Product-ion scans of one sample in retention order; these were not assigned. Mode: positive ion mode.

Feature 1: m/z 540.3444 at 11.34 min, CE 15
(511.063 999) (499.557 258) (471.239 242) (458.530 322) (442.107 290) (412.082 226) (405.109 306) (383.118 419) (370.413 290) (366.779 322) (352.204 258) (339.012 274) (332.763 322) (322.881 387) (295.927 419) (268.850 270) (268.843 229) (264.133 387) (259.979 822) (251.199 370) (186.915 306) (184.892 451) (139.896 242) (135.005 320)

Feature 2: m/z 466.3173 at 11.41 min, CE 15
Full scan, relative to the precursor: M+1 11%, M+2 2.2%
(466.316 999) (460.996 182) (454.123 152) (441.987 213) (440.244 294) (439.145 182) (432.468 273) (423.516 243) (420.781 152) (420.033 263) (406.297 202) (372.207 243) (368.112 202) (367.319 202) (352.052 142) (343.003 344) (334.334 253) (331.940 283) (331.328 253) (315.210 182) (296.163 213) (286.141 314) (240.276 283) (192.157 486) (160.893 223) (158.965 445) (110.974 202)

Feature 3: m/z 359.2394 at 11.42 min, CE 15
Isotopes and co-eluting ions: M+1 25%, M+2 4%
(359.241 999) (355.858 64) (353.162 53) (328.830 34) (326.962 42) (320.136 53) (320.098 40) (313.199 34) (296.171 27) (294.134 25) (289.005 42) (285.165 29) (284.173 42) (274.095 42) (268.305 33) (266.043 29) (202.135 34) (158.962 34) (119.086 34)

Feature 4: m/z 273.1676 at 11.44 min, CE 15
(259.156 511) (259.121 581) (258.219 418) (231.144 534) (216.150 441) (214.110 325) (209.025 743) (196.112 511) (190.116 581) (184.072 441) (181.090 581) (179.093 511) (159.080 441) (157.889 349) (157.088 767) (137.099 325) (133.079 999) (125.082 465) (110.024 349) (107.061 581)

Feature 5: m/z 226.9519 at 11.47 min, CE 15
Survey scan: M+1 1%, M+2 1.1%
(210.122 228) (203.156 371) (187.100 300) (184.100 514) (181.085 200) (179.095 255) (172.113 999) (172.099 267) (172.092 357) (172.084 428) (171.223 285) (170.099 285) (168.077 569) (159.051 200) (158.096 257) (156.063 214) (154.070 314) (100.918 442)

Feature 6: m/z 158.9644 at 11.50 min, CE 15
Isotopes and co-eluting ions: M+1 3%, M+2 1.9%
(157.087 535) (148.946 607) (146.073 999) (122.069 928)

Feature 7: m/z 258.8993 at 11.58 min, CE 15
(245.139 555) (229.086 583) (215.772 527) (204.174 388) (197.087 860) (194.097 638) (191.028 689) (186.102 583) (185.052 610) (135.080 416) (133.079 999) (120.084 555) (105.071 388)

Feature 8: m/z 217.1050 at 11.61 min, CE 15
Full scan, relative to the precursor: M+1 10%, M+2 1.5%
(202.096 350) (188.087 549) (188.062 699) (176.994 350) (155.081 375) (151.031 400) (148.088 524) (147.092 475) (144.067 375) (135.090 475) (134.099 425) (134.081 899) (131.073 999) (123.090 396) (119.069 774) (109.015 425) (107.060 475)

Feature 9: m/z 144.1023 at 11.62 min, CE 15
(144.102 335) (141.058 132) (136.995 157) (115.057 236) (105.955 159) (103.957 999)

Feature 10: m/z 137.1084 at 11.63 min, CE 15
(137.110 960) (121.043 999)

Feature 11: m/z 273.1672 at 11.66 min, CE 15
(273.165 999) (259.143 68) (257.180 68) (249.094 411) (232.209 121) (204.773 136) (203.136 189) (201.144 73) (198.074 228) (196.113 73) (190.072 92) (186.053 101) (181.088 77) (173.208 169) (173.109 324) (160.113 77) (131.061 232)

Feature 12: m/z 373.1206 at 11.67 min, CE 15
(355.268 471) (335.127 283) (329.773 320) (322.154 283) (317.211 320) (289.133 283) (240.006 999) (238.017 622) (231.061 339) (228.064 547) (224.022 509) (222.119 377) (213.966 358) (174.086 563) (170.971 358) (115.997 452)

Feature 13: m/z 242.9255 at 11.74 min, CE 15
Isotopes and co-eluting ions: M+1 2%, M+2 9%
(230.161 666) (225.071 888) (220.208 693) (210.238 555) (204.060 860) (202.079 444) (201.139 721) (200.119 971) (198.127 416) (177.114 944) (176.102 527) (173.080 555) (172.076 527) (171.103 638) (167.072 527) (163.085 666) (162.102 860) (160.093 999) (148.176 944) (132.116 472) (124.089 836) (124.083 815) (119.074 469) (119.052 583)

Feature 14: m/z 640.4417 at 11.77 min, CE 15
(640.441 999) (634.786 32) (627.527 40) (619.311 40) (614.986 74) (601.272 37) (493.859 30) (475.250 58) (468.242 33) (436.851 37) (425.878 40) (400.765 35) (372.118 37) (371.132 51) (355.143 32) (352.809 33) (323.127 76) (311.296 35) (297.285 33) (292.961 32) (284.262 39) (268.849 42) (267.094 30) (242.926 65) (218.832 55) (216.839 32) (107.085 49) (106.950 30)

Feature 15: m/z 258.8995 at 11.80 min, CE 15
(256.131 999) (244.209 529) (242.169 823) (230.137 294) (225.089 313) (219.784 548) (216.131 200) (216.126 627) (216.099 470) (215.115 411) (202.783 372) (201.112 294) (200.144 431) (200.123 256) (200.117 684) (187.075 274) (186.124 509) (176.785 274) (176.062 333) (167.072 450) (156.941 313) (147.090 353) (145.075 529) (137.088 372) (106.065 294)

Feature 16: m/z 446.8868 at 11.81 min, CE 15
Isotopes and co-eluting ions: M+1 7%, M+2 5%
(428.730 561) (421.310 999) (396.359 403) (389.097 350) (379.815 683) (318.992 350) (317.888 333) (313.121 333) (289.178 333) (260.890 298) (243.096 368) (219.085 473) (199.045 263) (184.888 298) (180.128 350) (174.930 245) (123.096 263) (106.953 438)

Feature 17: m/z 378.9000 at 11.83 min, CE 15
(372.390 729) (363.367 972) (362.816 999) (265.014 567) (254.246 594) (203.152 945) (191.133 540)

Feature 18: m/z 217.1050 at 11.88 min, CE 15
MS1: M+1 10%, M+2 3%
(217.105 999) (202.123 348) (202.094 261) (199.159 152) (179.991 250) (179.981 326) (176.091 304) (174.132 293) (174.103 337) (172.089 206) (163.113 348) (161.094 380) (161.074 163) (158.099 174) (150.102 510) (146.097 293) (135.053 239) (123.093 335) (121.084 239) (119.065 174) (111.052 391) (107.062 261) (106.067 271)

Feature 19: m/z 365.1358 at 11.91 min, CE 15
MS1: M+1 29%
(365.135 999) (321.199 445) (284.243 337) (254.925 241) (241.825 325) (166.082 241) (162.054 289) (147.087 361) (104.009 180)

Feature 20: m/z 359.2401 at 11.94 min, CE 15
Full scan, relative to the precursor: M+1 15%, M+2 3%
(359.239 999) (353.787 36) (337.762 31) (337.305 45) (336.103 78) (332.116 36) (331.834 27) (319.217 58) (309.127 60) (296.853 27) (293.795 35) (277.741 35) (274.135 29) (268.302 35) (264.942 42) (260.138 136) (254.759 35) (246.016 31) (244.200 40) (233.993 27) (224.036 34) (215.120 38) (207.153 38) (201.054 31) (191.063 25) (172.113 42) (151.009 71) (120.138 40)

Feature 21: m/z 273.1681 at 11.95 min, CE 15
(273.165 999) (242.775 113) (225.074 213) (218.199 319) (214.132 120) (201.046 283) (191.100 106) (189.115 333) (186.032 163) (177.230 120) (176.145 113) (176.109 227) (173.085 135) (173.049 162) (172.085 255) (160.115 212) (160.088 205) (148.085 361) (145.077 139) (138.102 135) (134.097 241) (120.083 163) (119.073 177) (118.065 163)

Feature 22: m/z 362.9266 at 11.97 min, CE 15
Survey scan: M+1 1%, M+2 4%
(360.273 999) (329.132 682) (318.286 560) (316.185 731) (302.285 439) (292.211 390) (282.146 658) (265.068 390) (248.056 901) (229.088 560) (202.157 512) (141.071 560)

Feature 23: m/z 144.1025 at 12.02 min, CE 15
(144.100 999) (115.057 309) (103.959 747) (103.955 299)

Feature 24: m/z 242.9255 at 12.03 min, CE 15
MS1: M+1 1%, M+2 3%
(229.097 366) (205.167 585) (200.118 366) (198.136 999) (186.104 414) (175.113 658) (158.099 780) (155.964 609) (149.069 536) (136.099 512) (132.083 366) (116.048 402) (101.061 585)

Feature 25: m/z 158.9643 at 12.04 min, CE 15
(157.093 962) (145.074 851) (142.068 777) (141.072 729) (136.087 962) (132.080 888) (122.072 740) (119.058 962) (118.067 999) (117.059 703) (106.064 518)

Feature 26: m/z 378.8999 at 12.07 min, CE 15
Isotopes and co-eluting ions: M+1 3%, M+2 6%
(367.082 840) (341.013 477) (332.252 772) (314.145 500) (312.261 590) (311.253 363) (307.235 340) (301.229 409) (273.110 340) (257.189 772) (245.033 386) (209.770 363) (199.126 363) (186.920 454) (154.968 999)

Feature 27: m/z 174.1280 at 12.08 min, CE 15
(161.110 878) (160.102 484) (159.097 787) (158.162 787) (158.067 599) (145.074 575) (144.083 575) (133.080 605) (132.082 454) (129.076 999) (117.054 905) (115.034 545) (112.992 454)

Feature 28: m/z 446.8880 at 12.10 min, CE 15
(445.306 274) (402.178 357) (357.228 357) (325.315 226) (279.170 190) (257.013 357) (253.125 238) (245.081 238) (188.065 178) (188.019 262) (179.119 333) (178.001 178) (176.990 190) (174.939 345) (151.020 333) (121.978 214) (106.953 999)

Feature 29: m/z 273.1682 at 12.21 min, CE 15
(273.168 999) (259.155 145) (251.880 229) (249.129 122) (247.097 206) (239.006 153) (236.166 275) (234.144 214) (230.053 145) (224.814 153) (213.114 153) (201.120 137) (197.938 153) (192.006 168) (188.992 122) (180.077 127) (174.146 168) (172.099 480) (145.891 145) (142.081 168) (136.087 137) (129.856 267) (118.065 221) (115.097 122) (114.051 168) (108.071 229) (105.921 153)

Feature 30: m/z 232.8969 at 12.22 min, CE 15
(201.049 426) (185.085 247) (178.073 323) (176.115 500) (174.128 999) (172.111 279) (162.082 382) (150.102 940) (135.106 602) (107.076 206) (101.061 235)

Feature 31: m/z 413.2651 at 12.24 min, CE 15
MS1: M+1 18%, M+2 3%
(395.281 370) (372.225 555) (371.163 574) (345.227 389) (326.964 278) (308.964 721) (281.032 999) (227.197 462) (163.103 481)

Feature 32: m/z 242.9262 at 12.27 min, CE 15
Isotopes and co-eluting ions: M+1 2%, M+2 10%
(227.056 349) (226.118 556) (203.128 999) (198.104 674) (187.071 418) (186.118 465) (184.111 441) (182.098 511) (179.120 465) (172.116 349) (165.104 349) (161.110 627) (158.992 372) (153.071 511) (136.084 511) (124.088 767) (122.058 697) (118.067 325) (115.054 488) (109.077 488)

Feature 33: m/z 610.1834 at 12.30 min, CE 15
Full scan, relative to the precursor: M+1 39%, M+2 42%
(416.034 86) (415.035 114) (402.978 62) (401.985 166) (400.984 346) (357.070 186) (356.069 303) (355.069 999) (339.041 74) (335.894 74) (326.965 194) (282.049 189) (281.056 313) (281.048 236) (271.140 89) (268.995 82) (268.000 181) (266.998 803) (250.968 160) (239.098 92) (234.976 71) (222.086 156) (221.085 551) (207.035 122) (179.215 66) (149.066 85) (149.046 73) (147.066 156)

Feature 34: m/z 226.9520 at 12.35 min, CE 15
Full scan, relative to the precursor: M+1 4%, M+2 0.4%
(213.079 271) (211.120 271) (198.093 136) (196.143 204) (191.001 222) (188.118 213) (185.111 184) (184.097 145) (181.076 155) (157.090 330) (144.081 271) (144.069 145) (143.047 145) (134.098 999) (133.087 437) (132.070 193) (114.092 165)

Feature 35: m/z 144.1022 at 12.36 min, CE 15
(105.954 999)

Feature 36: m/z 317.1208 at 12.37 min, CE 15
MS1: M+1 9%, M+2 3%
(317.121 999) (278.143 108) (275.105 138) (266.136 199) (232.209 187) (223.098 199) (220.129 96) (218.115 102) (209.777 247) (204.055 156) (201.168 175) (199.130 114) (191.947 114) (184.111 114) (155.086 96) (136.086 180)

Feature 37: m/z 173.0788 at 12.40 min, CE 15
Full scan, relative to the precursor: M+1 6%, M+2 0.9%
(159.103 472) (158.097 833) (156.081 555) (146.855 666) (144.082 500) (143.076 999) (143.067 749) (141.958 635) (140.052 444) (134.072 389) (130.068 500) (106.068 389) (105.072 527)

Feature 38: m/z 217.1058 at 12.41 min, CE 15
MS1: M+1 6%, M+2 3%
(217.105 999) (202.079 757) (200.107 233) (184.073 281) (176.109 184) (172.097 165) (164.116 233) (163.085 232) (162.107 301) (161.093 161) (161.088 205) (148.083 175) (144.070 194) (144.033 145) (143.073 737) (136.097 136) (135.082 155) (131.059 145) (128.065 504) (122.087 427) (117.060 369) (116.053 398) (111.056 270) (109.009 175) (107.075 194) (106.067 233)

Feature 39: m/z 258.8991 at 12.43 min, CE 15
(203.092 999) (189.091 524) (186.093 375) (179.882 549) (173.117 350) (165.073 475) (163.090 350) (158.084 849) (145.103 400)

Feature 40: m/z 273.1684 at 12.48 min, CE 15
(273.167 999) (244.093 134) (232.113 269) (198.128 218) (193.179 193) (190.123 235) (180.081 504) (169.060 235) (138.091 218) (103.055 160)

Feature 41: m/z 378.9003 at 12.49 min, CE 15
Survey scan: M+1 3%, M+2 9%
(301.727 999) (250.202 736) (176.996 874) (110.061 946)

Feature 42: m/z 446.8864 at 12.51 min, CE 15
(267.065 413) (242.924 391) (188.121 565) (174.941 586) (158.967 478) (129.093 565) (107.968 999) (106.954 652)

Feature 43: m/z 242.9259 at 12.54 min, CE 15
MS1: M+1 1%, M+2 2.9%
(225.095 383) (224.281 361) (211.059 319) (206.090 404) (203.084 808) (202.107 404) (200.086 744) (197.117 383) (186.130 574) (178.079 468) (170.098 383) (159.097 531) (158.097 872) (153.038 638) (152.108 298) (148.087 298) (147.087 425) (141.071 298) (124.086 999) (122.043 468) (121.048 617) (117.039 358) (107.059 404)

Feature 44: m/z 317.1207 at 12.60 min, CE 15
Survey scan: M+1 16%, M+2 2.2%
(308.748 454) (304.110 254) (290.897 581) (283.199 272) (275.726 272) (269.733 254) (247.204 672) (209.095 654) (191.995 254) (184.888 999) (181.777 454) (174.138 381) (162.935 563) (147.809 345) (128.063 254) (124.064 708) (117.070 472)

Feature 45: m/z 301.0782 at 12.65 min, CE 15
(255.156 718) (203.162 687) (202.157 812) (198.102 593) (187.110 812) (166.080 593) (162.129 999) (135.093 874)

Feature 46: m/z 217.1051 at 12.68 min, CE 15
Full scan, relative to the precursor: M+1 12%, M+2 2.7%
(217.106 999) (201.102 406) (176.109 542) (161.138 474) (161.110 796) (147.094 305) (144.822 489) (143.073 491) (130.853 339) (127.050 254) (122.962 288) (119.066 626) (106.068 305)

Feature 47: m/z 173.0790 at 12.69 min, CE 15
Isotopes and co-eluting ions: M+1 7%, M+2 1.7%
(158.207 624) (145.132 575) (144.081 824) (131.075 724) (130.066 699) (127.053 999) (121.078 575) (118.064 699) (108.048 749) (105.070 599)

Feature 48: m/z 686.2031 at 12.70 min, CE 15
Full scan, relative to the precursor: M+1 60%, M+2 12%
(686.199 433) (639.385 252) (625.342 210) (432.087 231) (431.089 330) (430.095 493) (430.081 217) (429.094 257) (403.985 210) (357.067 289) (355.073 361) (343.015 999) (342.018 392) (341.021 502) (341.014 710) (282.049 247) (281.050 430) (268.995 315) (267.003 430) (266.997 524) (234.104 278) (226.950 231) (222.081 619) (221.083 205) (207.033 345) (174.961 215) (148.068 619) (147.065 310)

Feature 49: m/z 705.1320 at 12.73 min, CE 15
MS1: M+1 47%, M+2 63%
(705.131 999) (703.490 66) (675.332 77) (660.959 173) (656.360 166) (639.843 79) (638.374 72) (593.619 75) (571.476 75) (517.851 70) (509.434 107) (495.272 77) (484.933 83) (470.052 60) (433.289 104) (428.984 77) (424.022 72) (382.101 70) (348.800 64) (286.352 72) (285.823 79) (261.133 66) (242.930 94) (226.950 66) (216.923 68) (184.898 70) (121.101 94) (114.892 75)

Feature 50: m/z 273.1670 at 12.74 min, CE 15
(273.167 999) (258.080 108) (246.129 163) (204.174 70) (202.135 93) (201.042 62) (199.109 58) (196.085 77) (189.109 163) (173.049 54) (162.083 74) (161.073 108) (111.067 89)

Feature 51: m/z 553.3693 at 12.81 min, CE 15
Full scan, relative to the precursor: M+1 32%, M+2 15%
(553.366 707) (550.308 411) (543.343 686) (535.049 451) (526.937 411) (515.719 666) (508.617 627) (505.107 647) (502.067 470) (498.400 999) (473.275 529) (467.367 744) (462.359 431) (443.118 451) (416.024 509) (415.241 686) (377.262 431) (371.212 529) (359.071 509) (357.154 411) (345.108 764) (320.936 705) (291.004 529) (268.944 392) (244.124 411) (216.923 469) (216.838 509) (213.010 686)

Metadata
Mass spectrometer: Waters SYNAPT G2-S
